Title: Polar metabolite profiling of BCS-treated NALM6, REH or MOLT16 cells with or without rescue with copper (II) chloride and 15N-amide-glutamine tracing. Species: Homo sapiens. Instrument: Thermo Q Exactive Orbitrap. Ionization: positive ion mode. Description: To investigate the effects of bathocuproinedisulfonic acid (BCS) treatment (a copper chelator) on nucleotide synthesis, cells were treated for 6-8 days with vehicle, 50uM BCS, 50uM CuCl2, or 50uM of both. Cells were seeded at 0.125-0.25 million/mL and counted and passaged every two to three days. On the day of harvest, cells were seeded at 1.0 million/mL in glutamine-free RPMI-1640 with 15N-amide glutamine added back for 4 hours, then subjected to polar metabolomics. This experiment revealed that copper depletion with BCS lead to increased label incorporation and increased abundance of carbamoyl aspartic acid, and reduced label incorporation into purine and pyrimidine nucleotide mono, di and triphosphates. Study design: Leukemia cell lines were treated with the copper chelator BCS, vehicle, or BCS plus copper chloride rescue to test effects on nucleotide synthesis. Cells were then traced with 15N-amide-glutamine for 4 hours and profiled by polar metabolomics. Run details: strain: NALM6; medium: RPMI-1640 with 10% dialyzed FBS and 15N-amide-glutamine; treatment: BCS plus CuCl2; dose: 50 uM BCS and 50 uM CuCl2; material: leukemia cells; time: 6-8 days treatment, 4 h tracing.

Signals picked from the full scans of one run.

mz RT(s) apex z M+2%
173.081 453 3.3e5 - -
113.035 453 3.2e5 - -
279.070 453 2.7e5 - -
555.110 453 2.6e5 - -
344.057 453 2.6e5 - -
399.144 453 2.6e5 - -
421.036 453 2.1e5 - -
453.172 453 2.1e5 - -
129.092 453 2.1e5 - -
149.044 453 2.1e5 - -
190.108 453 2.1e5 - -
547.128 453 1.9e5 - -
194.113 453 1.6e5 - -
386.167 453 1.4e5 - -
87.044 453 1.3e5 - -
233.113 453 1.2e5 - -
125.023 453 1.2e5 - -
309.226 453 1.1e5 - -
176.055 453 1.0e5 - -
95.024 453 1.0e5 - -
179.034 453 1.0e5 - -
128.107 453 9.8e4 - -
102.091 453 9.6e4 - -
208.170 453 8.9e4 - -
155.071 453 8.3e4 - -
91.054 453 8.1e4 - -
410.009 453 8.0e4 - -
349.037 453 8.0e4 - -
199.060 453 7.8e4 - -
321.127 455 7.7e5 1 -
125.082 455 2.7e5 - -
150.076 455 2.4e5 - -
377.087 456 1.7e5 - -
113.107 456 1.1e5 - -
271.061 456 9.9e4 - -
130.061 456 7.4e4 - -
418.960 458 1.9e5 - -
703.007 458 1.2e5 - -
287.061 458 7.9e4 - -
202.071 461 9.0e5 1 -
201.051 461 6.7e5 - -
153.066 461 5.2e5 - -
184.061 461 4.5e5 - -
301.030 461 4.0e5 - -
141.066 461 3.9e5 - -
389.030 461 2.2e5 - -
435.206 461 2.2e5 - -
389.117 461 2.0e5 - -
399.068 461 2.0e5 - -
147.092 461 1.5e5 - -
326.083 461 1.4e5 - -
263.094 461 1.3e5 - -
318.117 461 1.1e5 - -
304.101 461 9.9e4 - -
240.050 461 8.8e4 - -
188.092 461 7.6e4 - -
445.977 462 4.1e5 - -
430.089 462 2.6e5 - -
366.137 462 2.2e5 - -
156.066 462 2.0e5 - -
154.050 462 2.0e5 - -
146.980 462 2.0e5 - -
155.082 462 1.5e5 - -
421.334 462 1.3e5 - -
178.159 462 9.8e4 - -
315.173 462 9.5e4 - -
172.116 462 9.0e4 - -
198.076 462 8.8e4 - -
124.063 462 8.1e4 - -
410.128 462 7.9e4 - -
191.102 464 7.9e5 - -
144.982 464 4.9e5 - -
302.085 464 2.6e5 - -
103.039 464 2.0e5 - -
392.134 464 1.7e5 - -
170.045 464 1.5e5 - -
85.028 464 1.5e5 - -
251.184 464 1.2e5 - -
746.602 464 1.2e5 - -
244.092 464 1.1e5 - -
405.112 464 1.0e5 - -
290.098 464 9.4e4 - -
347.057 464 9.4e4 - -
119.082 464 9.0e4 - -
208.103 464 8.6e4 - -
280.135 465 5.2e5 - -
286.054 465 3.6e5 - -
308.036 465 1.1e5 - -
145.061 465 8.1e4 - -
323.107 465 7.8e4 - -
130.086 465 7.7e4 - -
148.097 466 1.4e5 - -
245.193 466 1.2e5 - -
163.039 466 7.5e4 - -
211.169 466 7.4e4 - -
120.061 468 9.1e4 - -
259.044 468 7.6e4 - -
318.078 469 7.4e5 1 -
289.054 469 6.1e5 1 -
242.065 469 2.7e5 - -
